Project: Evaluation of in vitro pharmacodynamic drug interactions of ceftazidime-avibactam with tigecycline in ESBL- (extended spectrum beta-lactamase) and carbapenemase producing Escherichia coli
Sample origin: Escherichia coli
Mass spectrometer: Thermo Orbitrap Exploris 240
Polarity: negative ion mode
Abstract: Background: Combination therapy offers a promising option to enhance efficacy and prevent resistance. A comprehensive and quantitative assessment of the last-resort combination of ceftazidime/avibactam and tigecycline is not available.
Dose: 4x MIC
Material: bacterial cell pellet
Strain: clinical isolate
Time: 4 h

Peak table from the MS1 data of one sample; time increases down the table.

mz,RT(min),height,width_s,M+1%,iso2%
268.095,1.52,8.1e4,7,-,-
61.982,1.52,8.0e4,18,-,-
79.944,1.53,5.0e5,4,-,-
86.000,1.53,2.1e5,25,-,-
168.103,1.53,1.4e5,3,-,-
341.270,1.53,9.8e4,12,-,-
61.995,1.53,7.5e4,19,-,-
185.119,1.54,5.1e5,6,-,-
241.145,1.54,2.9e5,8,-,-
250.117,1.54,2.0e5,5,-,-
63.993,1.54,1.2e5,18,-,-
313.239,1.54,1.2e5,12,-,-
141.092,1.54,1.1e5,9,-,-
197.155,1.54,9.5e4,9,-,-
90.010,1.56,1.9e6,5,-,-
92.026,1.56,1.8e6,3,-,-
131.036,1.56,1.7e6,3,-,-
66.010,1.56,1.5e6,5,-,-
133.052,1.56,1.4e6,4,-,-
99.020,1.56,1.3e6,4,-,-
91.030,1.56,1.2e6,4,-,-
109.041,1.56,1.2e6,4,-,-
130.041,1.56,9.8e5,3,-,-
65.999,1.56,9.1e5,3,-,-
120.057,1.56,9.1e5,4,-,-
124.052,1.56,9.0e5,4,-,-
69.010,1.56,8.8e5,5,-,-
118.041,1.56,8.5e5,5,-,-
67.030,1.56,8.5e5,4,-,-
68.014,1.56,8.1e5,3,-,-
147.068,1.56,7.7e5,3,-,-
132.057,1.56,7.3e5,4,-,-
122.036,1.56,7.1e5,6,-,-
82.041,1.56,6.4e5,5,-,-
95.025,1.56,3.5e5,5,-,-
82.030,1.56,3.5e5,5,-,-
134.036,1.56,3.4e5,6,-,-
136.052,1.56,3.2e5,5,-,-
148.052,1.56,3.1e5,4,-,-
673.463,1.56,3.0e5,19,73,-
295.137,1.56,1.2e5,7,-,-
60.020,1.56,1.2e5,12,-,-
123.020,1.56,1.2e5,9,-,-
685.463,1.56,7.0e4,15,-,-
79.944,1.57,1.8e6,3,-,-
761.533,1.57,1.2e6,4,46,-
114.936,1.57,8.5e5,2,-,-
759.518,1.57,7.5e5,4,42,-
236.097,1.57,7.2e5,4,13,-
722.496,1.57,6.2e5,5,31,-
85.949,1.57,5.2e5,3,-,-
80.055,1.57,5.0e5,3,-,-
116.026,1.57,4.9e5,5,-,-
79.030,1.57,3.3e5,5,-,-
771.518,1.57,2.3e5,4,-,-
355.195,1.57,2.1e5,3,-,-
295.155,1.57,2.1e5,4,-,-
772.522,1.57,2.0e5,2,-,-
787.549,1.57,1.7e5,3,36,-
829.521,1.57,1.6e5,5,-,-
229.181,1.57,1.5e5,10,-,-
743.487,1.57,1.4e5,3,-,-
235.098,1.57,1.3e5,3,-,-
747.795,1.57,1.1e5,3,-,-
179.873,1.57,7.6e4,3,-,-
255.124,1.58,1.3e6,4,-,-
691.455,1.58,1.2e6,3,46,-
717.471,1.58,7.4e5,3,43,-
705.471,1.58,4.3e5,3,29,-
665.440,1.58,4.3e5,3,43,-
845.658,1.58,3.8e5,3,60,-
686.972,1.58,3.1e5,10,-,-
279.160,1.58,3.0e5,4,-,-
707.487,1.58,2.7e5,3,54,-
763.512,1.58,2.6e5,3,64,-
327.164,1.58,2.5e5,3,-,-
645.450,1.58,2.3e5,3,-,-
239.129,1.58,2.2e5,15,-,-
341.180,1.58,2.2e5,4,-,-
186.882,1.58,1.2e5,3,-,-
241.968,1.58,1.2e5,6,-,-
87.009,1.58,1.1e5,23,-,-
209.155,1.59,2.0e6,4,14,-
269.140,1.59,1.4e6,3,19,-
206.960,1.59,9.6e5,3,-,-
201.000,1.59,8.5e5,3,-,-
459.206,1.59,7.0e5,3,-,-
208.958,1.59,4.6e5,2,-,-
273.135,1.59,4.0e5,3,-,-
203.940,1.59,3.5e5,3,-,-
321.138,1.59,3.3e5,3,-,-
285.135,1.59,3.0e5,3,-,-
499.237,1.59,2.6e5,3,-,-
211.134,1.59,2.3e5,6,-,-
277.145,1.59,2.1e5,5,-,-
735.483,1.59,2.0e5,3,-,-
713.494,1.59,2.0e5,3,-,-
671.466,1.59,1.7e5,3,-,-
660.461,1.60,2.0e6,3,33,-
149.945,1.60,1.9e6,3,-,-
130.931,1.60,1.8e6,3,-,-
205.867,1.60,1.7e6,3,-,-
196.972,1.60,1.6e6,3,-,-
434.760,1.60,1.6e6,2,38,-
125.900,1.60,1.6e6,3,-,-
103.957,1.60,1.4e6,3,-,-
435.252,1.60,1.4e6,2,-,-
177.092,1.60,1.4e6,3,-,-
76.500,1.60,1.3e6,2,-,-
85.030,1.60,1.3e6,3,-,-
200.093,1.60,1.1e6,2,-,-
125.899,1.60,1.1e6,4,-,-
728.523,1.60,1.0e6,3,53,-
420.745,1.60,9.8e5,3,53,-
691.512,1.60,9.2e5,3,21,-
266.075,1.60,8.9e5,3,-,-
187.134,1.60,8.9e5,3,-,-
216.994,1.60,8.7e5,2,-,-
495.273,1.60,8.5e5,2,-,-
163.040,1.60,8.5e5,3,-,-
227.129,1.60,8.4e5,3,-,-
421.753,1.60,8.1e5,3,19,-
285.905,1.60,7.6e5,3,-,-
351.185,1.60,7.6e5,2,-,-
277.123,1.60,7.3e5,3,-,-
294.870,1.60,6.9e5,3,-,-
283.907,1.60,6.8e5,3,-,-
844.510,1.60,6.5e5,2,-,-
409.237,1.60,6.3e5,2,-,-
842.494,1.60,5.9e5,2,-,-
674.476,1.60,5.8e5,3,42,-
105.955,1.60,5.6e5,3,-,-
634.445,1.60,5.5e5,3,-,-
127.898,1.60,5.5e5,4,-,-
700.488,1.60,5.2e5,21,-,-
377.165,1.60,4.9e5,3,-,-
169.087,1.60,4.9e5,3,-,-
870.526,1.60,4.9e5,2,-,-
292.872,1.60,4.9e5,3,-,-
79.615,1.60,4.7e5,3,-,-
730.540,1.60,4.7e5,3,33,-
101.025,1.60,4.7e5,3,-,-
507.273,1.60,4.4e5,2,-,-
433.753,1.60,4.1e5,3,-,-
201.150,1.60,4.0e5,3,-,-
207.866,1.60,4.0e5,2,-,-
275.140,1.60,4.0e5,4,-,-
257.140,1.60,3.9e5,3,-,-
676.492,1.60,3.7e5,3,-,-
76.611,1.60,3.5e5,3,-,-
79.391,1.60,3.3e5,3,-,-
199.953,1.60,2.9e5,4,-,-
205.087,1.60,2.7e5,3,-,-
213.114,1.60,2.7e5,3,-,-
229.145,1.60,2.6e5,3,-,-
187.098,1.60,2.5e5,6,-,-
215.129,1.60,2.4e5,4,-,-
183.139,1.60,2.4e5,6,-,-
227.984,1.60,2.4e5,3,-,-
239.970,1.60,2.2e5,4,-,-
267.091,1.60,2.2e5,4,-,-
237.113,1.60,2.2e5,3,-,-
243.160,1.60,2.1e5,3,-,-
143.072,1.60,2.0e5,7,-,-
201.113,1.60,2.0e5,4,-,-
241.031,1.60,2.0e5,3,-,-
171.958,1.60,2.0e5,3,-,-
243.124,1.60,1.8e5,5,-,-
225.150,1.60,1.8e5,4,-,-
68.025,1.60,1.7e5,4,-,-
712.491,1.60,1.5e5,4,-,-
740.523,1.60,1.5e5,4,-,-
245.140,1.60,1.4e5,11,-,-
704.487,1.60,1.3e5,3,-,-
770.495,1.60,1.0e5,4,-,-
231.160,1.60,1.0e5,3,-,-
307.122,1.60,9.8e4,4,-,-
405.660,1.61,1.8e6,3,-,-
269.890,1.61,1.7e6,3,-,-
399.667,1.61,1.7e6,3,-,-
245.845,1.61,1.6e6,3,-,-
101.061,1.61,1.6e6,24,-,-
247.843,1.61,1.6e6,3,-,-
271.888,1.61,1.5e6,3,-,-
303.766,1.61,1.4e6,3,-,-
464.279,1.61,1.3e6,4,26,-
169.098,1.61,1.2e6,3,-,-
173.118,1.61,1.1e6,3,-,-
216.830,1.61,1.0e6,3,-,-
227.794,1.61,9.1e5,3,-,-
180.957,1.61,8.9e5,3,-,-
325.120,1.61,8.8e5,2,-,-
301.768,1.61,8.5e5,3,-,-
259.109,1.61,8.2e5,3,-,-
305.764,1.61,8.0e5,3,-,-
492.595,1.61,7.9e5,3,-,-
199.109,1.61,7.3e5,3,-,-
240.876,1.61,7.1e5,3,-,-
336.776,1.61,6.9e5,3,-,-
183.103,1.61,6.8e5,3,-,-
249.841,1.61,6.2e5,3,-,-
327.810,1.61,6.0e5,3,-,-
157.087,1.61,5.5e5,3,-,-
182.955,1.61,4.7e5,2,-,-
356.104,1.61,4.6e5,2,-,-
325.812,1.61,4.6e5,3,-,-
251.059,1.61,4.5e5,3,-,-
273.886,1.61,4.2e5,2,-,-
338.774,1.61,4.1e5,3,-,-
334.778,1.61,4.0e5,3,-,-
392.699,1.61,3.6e5,3,-,-
360.821,1.61,3.4e5,3,-,-
358.823,1.61,3.1e5,3,-,-
329.809,1.61,3.0e5,3,-,-
163.077,1.61,2.9e5,3,-,-
136.863,1.61,2.8e5,5,-,-
159.103,1.61,2.6e5,4,-,-
136.967,1.61,2.3e5,3,-,-
324.112,1.61,1.9e5,2,-,-
309.125,1.61,1.8e5,4,-,-
156.913,1.61,1.8e5,4,-,-
390.701,1.61,1.7e5,3,-,-
199.098,1.61,1.7e5,4,-,-
127.077,1.61,1.3e5,4,-,-
71.014,1.61,1.1e5,13,-,-
132.868,1.62,1.6e6,3,-,-
87.045,1.62,5.4e5,17,-,-
233.093,1.62,5.2e5,3,-,-
241.083,1.62,2.8e5,2,-,-
155.083,1.62,1.7e5,3,-,-
476.279,1.62,1.1e5,3,-,-
153.067,1.62,8.9e4,2,-,-
422.329,1.62,7.0e4,5,-,-
185.093,1.63,1.5e5,2,-,-
141.017,1.64,1.0e6,7,-,-
424.248,1.64,5.9e5,6,23,-
134.895,1.65,3.8e5,21,-,-
584.273,1.65,1.4e5,7,26,-
199.007,1.65,1.4e5,2,-,-
136.892,1.65,1.3e5,14,-,-
238.109,1.65,8.9e4,3,-,-
319.130,1.65,7.5e4,4,-,-
412.319,1.65,7.3e4,5,-,-
166.059,1.66,5.6e5,7,9,-
285.113,1.66,1.9e5,2,-,-
347.035,1.66,7.8e4,4,-,-
186.114,1.67,2.5e5,7,-,-
196.071,1.67,8.5e4,4,-,-
389.292,1.69,8.0e4,64,-,-
163.040,1.70,8.7e5,3,10,-
91.055,1.70,1.8e5,4,-,-
219.078,1.70,8.0e4,5,-,-
213.186,1.70,7.2e4,43,-,-
132.868,1.71,1.7e6,8,-,-
134.865,1.71,1.0e6,44,-,-
134.866,1.71,4.8e5,41,-,-
245.029,1.71,4.1e5,2,-,-
112.017,1.71,3.9e5,3,-,-
208.919,1.71,2.7e5,3,-,-
133.992,1.71,2.2e5,4,-,-
261.003,1.71,1.6e5,2,-,-
193.023,1.71,1.6e5,3,-,-
210.917,1.71,1.2e5,4,-,-
179.038,1.71,9.9e4,2,-,-
149.061,1.71,9.2e4,7,-,-
138.860,1.71,8.1e4,32,-,-
136.863,1.72,4.2e5,17,-,-
165.020,1.72,6.8e4,4,-,-
141.017,1.73,1.0e6,3,-,-
167.837,1.73,9.5e5,7,-,-
169.834,1.73,8.8e5,47,-,-
171.832,1.73,3.6e5,16,-,-
173.829,1.73,1.1e5,16,-,-
160.936,1.75,8.7e4,24,-,-
180.034,1.77,2.0e5,3,-,-
171.068,1.77,1.4e5,2,-,-
285.146,1.77,1.1e5,6,-,-
102.056,1.78,7.0e4,72,-,-
155.874,1.79,3.8e5,4,-,-
157.873,1.79,1.5e5,3,-,-
129.056,1.82,2.2e6,3,-,-
253.218,1.82,1.2e6,274,-,-
181.018,1.82,8.8e4,4,-,-
233.105,1.83,2.5e5,6,11,-
65.015,1.85,4.8e5,3,-,-
166.051,1.85,8.7e4,9,-,-
171.012,1.87,2.1e5,4,-,-
271.167,1.87,1.6e5,8,-,-
254.221,1.88,2.0e5,114,-,-
267.092,1.88,1.7e5,6,11,-
100.934,1.88,9.5e4,8,-,-
290.063,1.88,8.0e4,4,-,-
277.156,1.88,7.9e4,8,-,-
227.068,1.88,7.6e4,4,-,-
106.041,1.89,6.3e5,2,-,-
263.044,1.89,1.5e5,4,-,-
107.036,1.89,9.6e4,4,-,-
132.057,1.89,8.7e4,2,-,-
203.035,1.90,9.7e5,3,10,-
202.027,1.90,1.4e5,4,16,-
136.863,1.92,3.4e5,16,-,-
141.017,1.93,1.4e6,12,-,-
342.240,1.94,9.4e5,7,17,2
405.236,1.94,4.7e5,7,19,-
378.217,1.95,5.6e5,7,17,30
208.935,1.95,2.0e5,56,-,-
179.038,1.95,1.1e5,14,-,-
210.932,1.96,7.6e4,58,-,-
329.153,1.97,1.6e5,59,23,-
179.038,1.98,1.0e5,3,-,-
286.912,1.98,8.0e4,56,-,-
99.009,1.99,1.0e5,5,-,-
182.922,1.99,9.6e4,49,-,-
147.012,1.99,8.8e4,5,-,-
106.041,2.01,6.0e5,4,-,-
328.169,2.01,9.0e4,38,-,-
171.832,2.03,2.7e5,45,-,-
180.924,2.03,2.2e5,52,-,-
60.020,2.03,1.0e5,5,-,-
203.940,2.03,9.4e4,3,-,-
293.055,2.07,1.3e5,5,-,-
111.020,2.08,3.8e5,9,-,-
320.074,2.08,1.4e5,5,18,-
257.078,2.08,7.4e4,5,-,-
146.966,2.09,6.6e5,14,-,-
378.162,2.09,2.1e5,36,19,-
179.038,2.10,1.1e5,21,-,-
141.017,2.11,1.4e6,9,-,-
167.837,2.11,7.2e5,8,-,-
106.041,2.12,1.1e6,3,10,-
690.506,2.13,1.2e5,5,-,-
248.080,2.13,7.7e4,14,-,-
109.041,2.14,2.2e5,3,-,-
91.030,2.14,1.9e5,4,-,-
107.036,2.14,1.2e5,2,-,-
124.052,2.14,1.1e5,4,-,-
132.057,2.14,1.1e5,8,-,-
145.052,2.14,1.0e5,2,-,-
157.052,2.14,9.8e4,3,-,-
92.026,2.14,8.8e4,3,-,-
130.041,2.14,8.7e4,8,-,-
133.052,2.14,8.5e4,3,-,-
118.041,2.14,7.3e4,8,-,-
82.030,2.14,6.8e4,3,-,-
171.068,2.14,6.8e4,12,-,-
417.200,2.16,4.9e5,6,19,-
390.181,2.16,4.5e5,7,21,31
354.204,2.16,4.2e5,7,19,-
124.992,2.16,4.2e5,4,-,-
172.958,2.16,1.2e5,83,-,-
194.856,2.17,9.8e4,33,-,-
106.041,2.18,2.1e6,3,-,-
145.052,2.18,1.1e5,6,-,-
124.052,2.18,1.1e5,3,-,-
167.837,2.19,6.3e5,4,-,-
61.018,2.20,2.1e6,4,-,-
115.040,2.20,4.4e5,4,-,-
165.023,2.20,9.2e4,6,-,-
65.015,2.22,5.5e5,23,-,-
107.036,2.22,1.0e5,5,-,-
376.165,2.23,6.2e5,39,18,-
61.018,2.24,2.1e6,3,-,-
126.953,2.24,5.1e5,4,-,-
115.040,2.26,8.3e5,4,5,-
146.966,2.27,6.7e5,9,-,-
167.837,2.27,6.6e5,11,-,-
156.991,2.31,3.3e5,39,-,-
136.863,2.32,2.8e5,14,-,-
197.043,2.32,1.7e5,8,-,-
231.946,2.32,1.6e5,8,-,-
233.944,2.33,8.0e4,8,-,-
61.018,2.34,2.2e6,5,-,-
134.047,2.34,1.0e6,8,6,-
131.072,2.35,2.6e5,10,-,-
141.017,2.36,1.4e6,14,-,-
233.105,2.36,1.2e5,8,-,-
243.172,2.37,3.8e5,13,13,-
106.041,2.38,1.2e6,3,-,-
107.036,2.38,6.9e4,4,-,-
435.156,2.39,1.2e5,8,21,-
372.161,2.40,1.9e5,7,18,-
408.137,2.40,1.1e5,7,18,42
136.863,2.42,3.1e5,9,-,-
266.090,2.42,1.6e5,8,-,-
232.925,2.42,1.0e5,60,-,-
106.041,2.43,5.3e5,4,-,-
326.111,2.43,4.1e5,8,16,-
329.086,2.43,3.2e5,8,10,-
302.066,2.44,6.9e5,8,10,30
309.171,2.44,1.6e5,11,18,-
82.954,2.45,2.1e5,5,-,-
65.015,2.46,3.1e5,18,-,-
61.018,2.47,2.1e6,3,-,-
135.031,2.47,6.4e5,10,-,-
192.053,2.47,1.1e5,7,-,-
132.868,2.48,9.9e5,22,-,-
73.030,2.49,1.1e6,9,-,-
135.031,2.51,6.5e5,4,-,-
167.837,2.51,5.7e5,8,-,-
437.168,2.53,7.3e4,6,26,-
